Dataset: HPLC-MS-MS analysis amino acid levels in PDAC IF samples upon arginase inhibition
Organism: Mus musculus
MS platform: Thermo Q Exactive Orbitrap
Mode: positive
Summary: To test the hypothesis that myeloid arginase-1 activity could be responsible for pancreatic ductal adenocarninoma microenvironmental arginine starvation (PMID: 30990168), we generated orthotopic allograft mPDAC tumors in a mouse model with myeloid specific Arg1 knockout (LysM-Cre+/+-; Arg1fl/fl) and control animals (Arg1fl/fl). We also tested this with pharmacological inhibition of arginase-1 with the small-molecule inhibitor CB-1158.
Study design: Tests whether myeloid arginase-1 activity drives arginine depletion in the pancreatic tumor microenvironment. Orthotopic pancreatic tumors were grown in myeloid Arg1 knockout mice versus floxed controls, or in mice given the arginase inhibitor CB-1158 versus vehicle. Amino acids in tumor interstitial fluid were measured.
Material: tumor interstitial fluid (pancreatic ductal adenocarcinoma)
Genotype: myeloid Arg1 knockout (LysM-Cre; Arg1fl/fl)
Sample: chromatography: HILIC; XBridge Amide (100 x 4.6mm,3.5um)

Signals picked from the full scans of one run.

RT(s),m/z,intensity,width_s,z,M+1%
670,123.084,3.3e4,73,-,-
670,422.194,3.1e4,59,-,-
670,138.055,2.9e4,71,-,-
672,155.087,8.9e4,57,-,-
675,152.070,2.9e4,64,-,-
676,123.055,7.0e5,17,-,-
676,153.090,2.6e5,60,-,-
676,294.929,3.0e4,58,-,-
681,149.128,2.4e5,17,-,-
681,176.875,5.5e4,67,-,-
681,337.145,4.9e4,73,-,-
682,117.113,1.9e5,60,-,-
682,225.132,4.6e4,23,-,-
682,351.157,3.7e4,61,-,-
682,139.123,3.5e4,17,-,-
684,116.107,8.1e4,82,-,-
684,207.124,3.2e4,58,-,-
684,167.048,3.0e4,70,-,-
688,132.077,3.4e5,6,-,-
688,258.110,1.8e5,6,-,-
688,130.050,1.5e5,6,-,-
688,148.060,1.4e5,76,-,-
688,147.076,1.2e5,6,-,-
688,181.119,4.9e4,20,-,-
693,127.123,1.5e5,56,-,-
693,128.082,4.4e4,30,-,-
693,158.117,4.1e4,86,-,-
693,166.097,3.6e4,77,-,-
693,146.171,3.3e4,8,-,-
693,274.237,3.2e4,70,-,-
693,388.253,2.9e4,50,-,-
696,204.147,1.2e5,14,-,-
696,203.160,7.3e4,13,-,-
696,258.004,5.3e4,24,-,-
696,256.012,3.6e4,30,-,-
698,60.045,8.6e5,122,-,-
698,123.055,7.4e5,12,-,-
698,164.074,1.2e5,22,-,-
698,122.109,7.2e4,7,-,-
698,158.129,4.7e4,12,-,-
